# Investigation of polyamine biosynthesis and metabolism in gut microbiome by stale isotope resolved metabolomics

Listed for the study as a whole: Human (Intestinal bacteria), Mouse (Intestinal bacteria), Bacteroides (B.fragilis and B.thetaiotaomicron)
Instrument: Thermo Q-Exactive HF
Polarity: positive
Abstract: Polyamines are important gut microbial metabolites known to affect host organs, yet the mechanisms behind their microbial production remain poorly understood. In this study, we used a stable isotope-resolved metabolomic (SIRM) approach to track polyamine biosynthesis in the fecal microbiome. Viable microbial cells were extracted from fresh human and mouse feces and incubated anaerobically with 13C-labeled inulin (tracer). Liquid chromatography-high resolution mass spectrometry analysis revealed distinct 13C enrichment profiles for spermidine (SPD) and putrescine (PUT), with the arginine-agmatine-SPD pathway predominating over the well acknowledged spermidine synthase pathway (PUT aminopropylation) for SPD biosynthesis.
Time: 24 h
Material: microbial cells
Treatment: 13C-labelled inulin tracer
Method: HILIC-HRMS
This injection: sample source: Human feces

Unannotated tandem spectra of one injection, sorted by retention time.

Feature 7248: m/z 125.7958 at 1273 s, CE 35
<p m="53.917" h="96"/> <p m="58.201" h="88"/> <p m="61.545" h="98"/> <p m="95.318" h="96"/> <p m="110.550" h="100"/>

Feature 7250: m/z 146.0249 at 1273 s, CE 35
<p m="50.444" h="67"/> <p m="56.788" h="79"/> <p m="59.409" h="77"/> <p m="65.902" h="74"/> <p m="71.158" h="84"/> <p m="92.207" h="73"/> <p m="110.849" h="79"/> <p m="141.009" h="100"/>

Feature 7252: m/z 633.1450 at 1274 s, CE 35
<p m="52.072" h="78"/> <p m="156.189" h="77"/> <p m="173.002" h="84"/> <p m="467.428" h="100"/>

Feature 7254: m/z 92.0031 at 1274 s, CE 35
<p m="60.206" h="91"/> <p m="83.427" h="91"/> <p m="92.004" h="100"/>

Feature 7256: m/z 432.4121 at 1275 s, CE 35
<p m="56.737" h="84"/> <p m="80.755" h="100"/> <p m="88.467" h="82"/> <p m="101.400" h="92"/> <p m="220.394" h="87"/> <p m="236.559" h="87"/> <p m="249.990" h="97"/> <p m="291.427" h="95"/> <p m="358.161" h="92"/> <p m="389.980" h="96"/>

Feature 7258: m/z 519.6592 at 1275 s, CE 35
<p m="86.590" h="100"/> <p m="176.896" h="84"/> <p m="266.651" h="89"/> <p m="276.254" h="92"/>

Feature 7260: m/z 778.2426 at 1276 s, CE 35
<p m="61.160" h="69"/> <p m="69.757" h="64"/> <p m="72.843" h="71"/> <p m="174.942" h="79"/> <p m="246.660" h="100"/> <p m="313.982" h="72"/> <p m="329.621" h="89"/>

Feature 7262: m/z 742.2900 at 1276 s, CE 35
<p m="98.038" h="69"/> <p m="269.249" h="89"/> <p m="496.318" h="87"/> <p m="529.085" h="87"/> <p m="550.574" h="99"/> <p m="615.759" h="100"/>

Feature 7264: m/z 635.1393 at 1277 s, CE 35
<p m="75.238" h="87"/> <p m="90.800" h="87"/> <p m="98.286" h="89"/> <p m="107.214" h="92"/> <p m="110.585" h="90"/> <p m="152.226" h="93"/> <p m="246.964" h="88"/> <p m="312.583" h="87"/> <p m="507.209" h="100"/> <p m="560.416" h="94"/>

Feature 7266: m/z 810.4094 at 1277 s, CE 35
<p m="56.639" h="80"/> <p m="58.823" h="100"/> <p m="58.960" h="81"/> <p m="62.804" h="77"/> <p m="64.346" h="78"/> <p m="68.833" h="91"/> <p m="73.615" h="93"/> <p m="107.384" h="86"/> <p m="200.483" h="91"/> <p m="235.933" h="97"/>

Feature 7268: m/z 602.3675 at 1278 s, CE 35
<p m="82.969" h="82"/> <p m="177.998" h="77"/> <p m="236.142" h="80"/> <p m="350.296" h="83"/> <p m="579.684" h="100"/>

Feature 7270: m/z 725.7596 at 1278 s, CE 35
<p m="61.977" h="75"/> <p m="62.967" h="84"/> <p m="75.071" h="73"/> <p m="210.250" h="80"/> <p m="281.336" h="100"/> <p m="395.790" h="97"/> <p m="401.889" h="91"/> <p m="502.306" h="83"/>
